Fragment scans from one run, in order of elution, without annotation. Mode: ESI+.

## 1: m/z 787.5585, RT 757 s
105.0692  3
121.0585  2
125.0006  4
147.1165  3
149.1412  3
181.0433  2
184.0741  100
185.0761  6
186.0888  3
189.1037  2
257.1908  2
271.2076  2
275.2033  7
276.2029  4
293.2026  3
311.2848  2
312.2990  4
335.2587  6
336.2632  3
349.2302  3
413.2650  6
491.4008  2
524.5071  21
525.5144  11
609.4468  3
787.5491  53

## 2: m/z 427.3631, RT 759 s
95.0863  6
97.0674  6
123.1156  10
131.0927  5
133.0984  6
135.1189  10
137.0999  9
147.1226  5
149.0946  5
151.0795  5
151.1521  7
161.1329  6
163.0757  5
163.1541  5
165.0932  100
173.1357  6
189.1651  7
203.0991  4
203.1819  5
205.1250  11
304.2718  4
327.1670  4
427.3688  6

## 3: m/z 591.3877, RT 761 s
109.1034  7
142.9400  37
184.0784  8
204.0485  23
205.0367  7
206.0658  100
207.0652  18
208.0569  8
208.9637  6
218.0677  13
219.2181  5
232.0430  4
234.0620  10
250.0455  7
275.0999  4
307.0736  37
309.0655  5
334.2398  8
348.2541  7
366.2548  6
377.1775  4
470.3470  75
471.3531  15
573.3708  13
589.3940  4
589.4412  8
591.3893  13

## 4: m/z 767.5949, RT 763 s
95.0875  3
121.1049  2
142.9374  3
159.1178  3
175.1525  2
184.0734  12
187.1492  4
189.1642  3
195.1418  2
201.1669  4
215.1783  4
221.1562  5
225.1678  3
229.1630  3
229.1951  2
235.1710  2
247.1664  5
275.1994  3
313.2724  2
321.2606  2
335.1508  2
339.2662  13
355.2599  2
357.2204  3
357.2788  100
358.2821  28
359.2922  2
713.5563  2

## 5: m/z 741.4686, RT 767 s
137.0524  11
147.1138  13
184.0712  16
298.9038  9
307.2256  23
319.2180  10
491.2618  100
492.2668  38
568.5092  14
573.4271  12
629.4341  38
630.4311  10
630.4939  11

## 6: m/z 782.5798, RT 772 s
124.9978  2
126.0208  4
128.0236  2
146.9844  5
161.1338  2
175.1440  3
179.1467  2
184.0750  100
185.0739  4
185.1577  2
208.0621  4
211.1461  3
215.1795  3
229.1570  4
243.1887  3
243.2140  2
302.1468  2
339.2681  15
340.2710  4
354.1735  4
464.2814  41
465.2820  14
466.2913  3
524.4982  5
576.5136  3
608.3691  2
780.4963  2
780.5611  2

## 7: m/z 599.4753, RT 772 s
119.0860  12
121.1012  13
135.1175  11
145.1028  27
147.0819  11
157.1015  14
159.1185  15
160.0906  21
163.1111  19
165.0923  46
171.1190  11
181.1249  25
183.1184  14
185.1339  19
189.1264  11
203.1413  13
207.1374  11
221.1553  100
222.1583  23
247.1728  21
251.1830  11
286.1915  12
287.2001  15
299.2018  20
340.2376  17
352.2377  15
365.2439  12
440.2847  19

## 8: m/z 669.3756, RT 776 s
107.0856  1
121.1008  2
229.1555  2
231.1151  2
254.2491  2
264.2280  2
285.9669  2
286.0280  16
287.0353  3
288.0243  5
297.1057  2
298.1406  2
306.2330  2
306.2789  100
307.2250  2
307.2814  30
311.0674  2
318.0547  14
319.0559  3
320.0583  5
346.0849  6
364.0954  5
366.0929  3
407.1363  2
496.4679  6
545.4724  2
622.0210  5
623.0448  3

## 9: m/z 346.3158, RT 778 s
108.0913  4
109.1042  6
112.0751  9
124.0877  5
124.1115  5
134.0979  5
138.0929  18
147.1266  5
149.1355  5
155.1306  5
165.1696  4
166.1232  5
178.1210  8
180.1392  5
281.0502  4
318.3115  5
346.3116  100

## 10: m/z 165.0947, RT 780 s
79.0547  5
91.0568  21
93.0697  8
103.0547  8
105.0684  6
107.0500  100
107.0855  6
108.0392  6
119.0845  26
121.0657  39
122.0744  33
123.0742  9
135.0824  7
137.0977  28
138.1024  6

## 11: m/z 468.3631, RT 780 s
165.0908  5
166.0932  4
186.0658  22
187.0718  5
223.0988  2
281.1494  2
305.2807  18
306.2856  3
468.3582  100

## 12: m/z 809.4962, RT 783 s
103.0465  1
125.0003  2
166.0553  1
180.1022  13
184.0324  2
184.0743  100
185.0767  7
187.1094  1
271.1256  1
279.2335  1
303.1701  13
304.1814  2
304.2724  1
337.2719  1
383.9998  1
461.1971  3
462.2106  3
463.2050  2
468.3687  2
487.2955  2
501.3020  3
586.2706  4
666.3820  5
667.3987  3
791.4389  1
807.5697  2

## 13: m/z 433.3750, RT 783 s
109.0951  7
118.0484  5
123.0452  6
137.0952  10
138.0572  6
150.1003  5
151.0750  100
163.0772  5
165.0920  57
166.0975  58
167.0955  22
173.0972  6
189.0980  8
191.1077  68
192.1106  8
203.1111  7
206.1276  8

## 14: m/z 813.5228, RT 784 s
145.0528  1
165.0920  3
184.0332  2
184.0742  100
185.0791  8
186.0749  4
221.2036  1
244.1232  2
266.0789  1
303.1724  3
347.2197  2
417.3805  2
519.2285  2
519.2891  15
520.2901  5
535.2833  5
536.2836  3
810.5491  2
810.5875  4
811.6067  4

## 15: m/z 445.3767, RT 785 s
119.0897  2
121.1021  3
135.0818  2
137.0968  5
138.1010  2
149.0970  6
149.1294  3
163.1147  8
164.0840  23
165.0923  100
166.0945  7
175.0777  3
175.1128  2
177.0922  8
187.1114  3
189.0913  5
189.1261  2
191.1093  14
201.1307  3
203.1083  13
203.1431  4
205.1222  17
206.1278  3
216.1179  5
217.1241  6
231.1395  8
428.3635  14
429.3755  4

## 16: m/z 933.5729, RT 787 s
171.0669  46
175.1353  44
179.1422  100
277.2187  97
282.8243  43
283.1724  47
313.2685  93
351.2528  51
589.4955  58
590.4883  60
591.4836  47
629.2549  51
630.2833  58
655.3074  57
655.3431  99
681.3331  63
682.3514  54

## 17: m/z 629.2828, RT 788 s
93.0697  2
95.0927  2
167.9318  2
173.0263  2
177.1720  2
179.1073  3
225.0493  2
257.1681  10
258.1720  3
269.1003  2
277.2170  3
279.2322  2
283.1401  2
319.2103  3
345.1940  2
517.3763  5
519.4084  3
627.4570  22
629.2739  100

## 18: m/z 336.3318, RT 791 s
84.0483  24
93.0711  42
95.0867  64
98.0600  72
105.0728  23
109.1003  44
110.0979  22
123.0826  26
140.1056  28
154.1237  57
156.1419  22
168.1329  40
212.2379  25
218.8704  29
224.1785  21
224.2055  28
280.2616  100
317.3013  23

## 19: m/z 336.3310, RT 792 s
81.0710  12
93.0701  16
94.0657  14
95.0885  27
98.0623  65
109.0633  16
109.1029  25
112.0734  16
123.1169  12
126.0937  29
133.0996  21
137.0979  11
140.1040  16
142.1251  11
151.1141  23
154.1207  42
168.1387  28
170.1605  11
182.1569  35
183.1572  12
196.1713  17
212.2364  31
238.2157  13
262.2502  18
263.2245  18
268.2967  12
280.2653  100
281.2646  20

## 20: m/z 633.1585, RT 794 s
147.1176  2
167.0551  2
168.0542  2
223.0648  5
224.0644  3
225.0608  7
226.0449  3
227.0428  5
267.0036  2
277.1794  2
281.0520  2
285.0048  3
286.0165  3
287.0071  4
299.0589  4
300.0633  5
301.0625  5
302.0554  2
355.0723  2
356.0714  6
357.0683  9
358.0698  5
359.0650  3
373.1028  2
494.4871  2
519.3942  2
545.2552  3
633.1500  100

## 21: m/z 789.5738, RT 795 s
184.0736  6
185.0775  1
219.1749  1
357.2816  2
358.2815  1
359.2916  1
397.2734  3
398.2794  1
415.2828  4
416.2876  1
433.2915  1
787.5391  1
789.5649  100

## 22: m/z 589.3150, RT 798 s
95.0860  3
104.1099  3
161.1342  3
173.1383  4
273.1172  3
273.1671  6
274.1718  4
288.1450  10
289.1530  6
299.1370  8
301.1557  100
302.1599  17
307.2531  4
455.9758  3
464.2255  6
468.3635  3
469.3847  3
551.3458  3
558.0151  12
559.0078  5
587.3955  3
587.5524  4

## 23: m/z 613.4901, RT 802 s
95.0867  9
107.0867  10
109.1023  17
119.0870  14
121.1027  19
123.1178  10
131.0860  11
133.1018  18
135.1176  20
145.1029  12
147.1192  17
149.1337  15
159.1196  17
161.1342  14
163.1479  11
173.1329  19
175.1505  12
187.1488  11
243.2132  9
259.2059  18
261.2218  28
299.2366  10
333.2448  10
335.2576  45
337.2747  16
595.4675  17
596.4761  9
613.4817  100

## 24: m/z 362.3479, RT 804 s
84.0450  24
95.0861  49
98.0988  28
107.0850  30
109.1024  48
111.0670  24
112.0754  30
119.0863  55
121.1028  29
122.1055  25
123.0805  100
123.1217  24
128.1125  23
140.1106  26
154.1252  57
163.1163  21
168.1408  28
196.1715  47
280.2648  23
289.2509  57
306.2704  29

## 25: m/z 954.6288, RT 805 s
107.0853  4
109.1031  5
121.1015  3
133.1028  3
145.0514  3
147.1216  3
149.1302  3
161.1339  3
163.1490  3
177.1645  3
187.1462  2
231.2073  2
241.1989  4
243.2055  3
259.2067  9
261.2250  15
262.2361  2
333.2408  6
335.1958  3
335.2587  100
336.2638  15
337.2748  7
595.4742  8
596.4706  4
597.5050  2
613.4819  10
614.4844  5
681.3452  10

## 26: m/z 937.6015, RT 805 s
109.0986  5
133.0993  12
145.0490  6
159.1149  9
161.1323  8
163.1471  6
173.1356  10
177.1188  5
233.2249  5
243.2096  6
259.2049  9
261.1891  5
261.2203  19
262.2246  11
279.2328  7
333.2398  9
335.1662  5
335.2089  10
335.2581  100
336.2658  34
337.2767  12
369.2447  8
405.2684  7
497.2860  7
497.3271  6
595.4718  9
613.4952  18
757.5175  7

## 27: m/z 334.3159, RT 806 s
79.0585  7
98.0628  19
137.0855  5
150.0975  7
152.1083  7
166.1261  5
194.1586  5
200.8616  7
236.8728  8
280.2959  9
316.1697  5
334.3114  100

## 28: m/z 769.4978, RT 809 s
131.0757  5
184.0762  30
224.1067  4
283.2472  5
295.1920  5
335.1450  4
343.0349  3
357.2744  4
358.2941  4
469.3061  4
519.3037  6
712.5895  9
767.4716  29
769.4886  100

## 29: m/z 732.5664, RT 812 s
79.0544  5
93.0722  5
95.0807  5
121.1026  5
134.9828  20
156.0686  5
184.0740  100
185.0771  6
249.1957  7
262.2553  10
263.2512  6
280.2639  14
298.2779  9
304.2653  5
345.2820  6
414.3046  15
534.4907  7
536.5020  5
552.5075  25
553.4967  14
554.4952  6
587.4547  6
597.4996  7
600.5165  5
619.4653  9
620.4817  6
621.4811  7
715.4711  6

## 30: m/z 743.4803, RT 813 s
123.0450  6
148.9991  9
184.0758  33
201.1653  6
263.2448  7
491.2625  27
492.2666  14
493.2749  21
494.2803  8
619.4673  7
743.4752  100

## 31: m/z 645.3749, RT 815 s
134.0961  3
203.1808  3
281.1472  3
282.2801  100
283.2591  5
283.2865  19
284.2867  3
286.0303  21
288.0273  6
318.0523  15
319.0467  3
320.0514  4
337.2571  3
339.3105  2
346.0833  14
347.0878  3
355.2637  3
364.0942  6
365.0964  3
390.1097  4
531.3935  2
613.3718  2
643.4457  3
645.3682  9

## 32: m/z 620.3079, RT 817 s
269.9371  5
289.9442  7
331.9550  9
351.9609  8
373.9655  5
393.9710  18
395.9644  4
413.9775  13
415.9732  14
455.9875  19
457.9837  5
459.2192  6
460.2253  7
461.2323  8
475.9935  21
477.9894  38
478.9904  5
533.2538  8
540.0060  100
541.0074  8
558.0176  33
561.2856  96
562.2892  32
563.2935  5
589.2781  5
593.2784  12
594.2773  6
620.3005  5

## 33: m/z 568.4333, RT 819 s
105.0719  30
107.0870  34
109.1028  20
119.0857  51
121.1015  29
131.0879  36
133.1015  53
143.0863  39
144.0936  24
145.1016  100
147.1182  34
157.1031  58
159.1186  37
169.1029  36
171.1175  47
173.1333  53
175.1496  26
183.1181  49
185.1328  53
186.1393  23
187.1477  29
195.1170  35
197.1328  47
198.1404  21
199.1502  36
209.1337  52
211.1495  48
223.1501  29

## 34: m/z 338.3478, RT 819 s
81.0686  5
95.0818  5
97.0668  5
107.0867  10
109.1028  9
135.1150  11
149.1362  13
184.1633  5
191.1766  6
209.1985  4
218.8743  5
282.2798  100
283.2766  8
321.3131  6

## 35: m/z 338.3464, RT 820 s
95.0871  8
97.0652  15
97.1023  12
100.0764  24
107.0867  21
109.0651  5
109.0989  12
111.0802  9
111.1216  9
114.0913  21
115.0989  9
121.1003  9
123.1176  6
125.0974  6
135.1185  22
139.1149  8
142.1217  6
149.1321  17
150.1394  6
170.1546  7
184.1718  5
219.2116  9
282.2817  74
283.2853  14
296.3319  5
303.3026  11
321.3182  11
338.3422  100

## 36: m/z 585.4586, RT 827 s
95.0867  18
109.1013  13
119.0875  15
121.1034  14
133.1022  29
135.1180  19
145.1029  18
147.1191  20
149.1333  18
159.1182  24
161.1340  20
163.1489  14
171.1189  12
173.1341  25
175.1485  14
185.1341  12
187.1499  14
189.1639  13
213.1655  13
215.1802  19
261.2224  18
307.2277  25
309.2406  13
335.2589  26
493.4052  12
567.4379  18
568.4431  12
585.4520  100

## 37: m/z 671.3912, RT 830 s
286.0273  16
287.0302  2
288.0253  4
289.0319  1
308.2949  100
309.2985  19
310.2997  2
318.0539  14
319.0575  3
320.0508  5
346.0860  7
347.0889  1
348.0821  2
364.0956  8
366.0909  3
407.1365  1
669.4722  1
671.3832  10

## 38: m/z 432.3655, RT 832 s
121.0663  3
123.1165  2
135.0822  10
137.0600  3
149.1013  2
151.0761  38
152.0826  6
153.0854  2
161.0866  2
163.1145  2
164.0846  28
165.0905  5
173.0983  8
175.0801  3
176.0834  4
177.0930  7
178.1013  2
189.0934  20
190.0965  5
191.1085  100
192.1126  16
193.0907  2
203.1070  5
205.1254  5
217.1266  2
218.1295  2
231.1431  2
295.3015  4

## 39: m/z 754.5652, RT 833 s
121.1032  8
145.1093  4
149.0994  5
161.1080  3
173.1314  3
184.0740  100
193.1223  3
263.2502  4
277.1793  12
311.2570  7
335.2574  11
387.2870  6
454.2805  5
754.5590  22

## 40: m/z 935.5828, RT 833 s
311.2617  3
313.2784  5
488.1483  3
657.3570  5
658.3615  4
681.3501  6
769.4850  14
933.1782  4
935.5715  100

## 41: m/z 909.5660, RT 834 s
137.0544  2
185.1062  2
218.1050  2
305.9846  2
335.2570  3
405.1397  1
492.2450  1
519.2972  2
653.3137  12
654.3209  4
659.3640  4
660.3636  2
747.5005  2
769.4797  6
770.4977  6
909.5583  100

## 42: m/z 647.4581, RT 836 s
79.0509  7
181.0858  6
317.1734  8
335.1805  53
336.1971  7
357.2746  5
376.3180  6
391.2073  27
392.2184  8
529.4535  5
645.4801  40
647.4502  100

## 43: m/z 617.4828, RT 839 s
185.9506  10
191.9628  7
269.9343  8
290.0070  8
290.9273  10
291.9431  9
308.9366  8
311.9457  11
331.9552  19
335.2233  16
339.2615  10
351.9633  18
373.9697  9
391.9764  12
393.9707  22
411.9825  9
413.9255  7
413.9732  19
415.9743  15
455.9842  25
475.9646  10
475.9933  14
477.9886  39
495.9958  8
540.0028  100
558.0122  32
615.4777  8
617.4752  82

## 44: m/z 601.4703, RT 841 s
174.9925  5
197.0158  6
235.1912  5
334.2132  5
352.2480  10
601.4646  100

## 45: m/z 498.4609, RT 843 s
82.0676  4
109.0996  5
195.0976  4
196.2059  31
208.2076  100
209.2106  18
226.2202  22

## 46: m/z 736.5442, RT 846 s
112.0220  21
134.9760  31
158.0783  20
184.0771  100
209.0723  20
279.2316  21
282.2817  53
283.2801  25
289.2167  24
300.2932  33
340.2807  27
482.3094  40
554.5147  52
572.5180  23
574.4337  21
594.4447  20
621.4814  28
627.4551  29

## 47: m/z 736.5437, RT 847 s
134.9810  39
184.0726  51
264.2713  41
265.2628  37
282.2813  100
482.3093  59
554.5123  77
556.4673  60
574.4849  39
627.4684  46
733.4626  30

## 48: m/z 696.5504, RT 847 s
105.0718  2
119.0885  3
135.1220  4
149.1301  3
233.2323  4
245.2295  4
250.2520  8
251.2561  2
252.2667  2
262.2536  100
263.2571  24
272.2624  2
280.2656  11
296.2602  2
313.2709  2
317.2548  3
505.4693  3
516.4852  7
517.4834  2
518.4904  2
519.5059  4
522.4897  2
524.5065  2
534.4846  2
552.5331  10
553.5345  7
571.4664  5
622.0325  5

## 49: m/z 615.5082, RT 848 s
107.0866  53
109.1037  41
123.1175  30
135.1162  43
147.1228  38
149.1360  25
151.1495  28
161.1353  26
163.1495  40
165.1637  25
173.1315  24
175.1464  54
201.1643  35
219.2123  39
261.2232  91
279.2348  25
291.2391  34
303.2717  28
335.2640  62
336.2578  30
337.2387  29
337.2744  100
338.2749  59
343.2918  25
523.4431  33
541.4534  28
597.4907  59
598.4747  27

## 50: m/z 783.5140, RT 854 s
87.1014  2
125.0016  1
146.9854  2
175.1283  1
184.0749  100
185.0785  5
453.2383  1
480.3306  1
505.2263  1
505.2732  4
506.2688  1
519.2946  5
520.2979  1
781.6049  1
783.5031  15

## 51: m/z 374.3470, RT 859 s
112.0770  100
140.1056  39
165.1115  42
166.1210  71
180.1377  53

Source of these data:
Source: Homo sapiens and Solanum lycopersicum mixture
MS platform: maXis
Study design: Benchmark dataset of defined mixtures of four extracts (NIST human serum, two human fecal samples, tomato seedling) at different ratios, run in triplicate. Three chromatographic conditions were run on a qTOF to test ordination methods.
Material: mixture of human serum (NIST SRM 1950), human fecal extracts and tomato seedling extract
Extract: 70/30 methanol/water, SPE Oasis HLB
Serum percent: 0
Study: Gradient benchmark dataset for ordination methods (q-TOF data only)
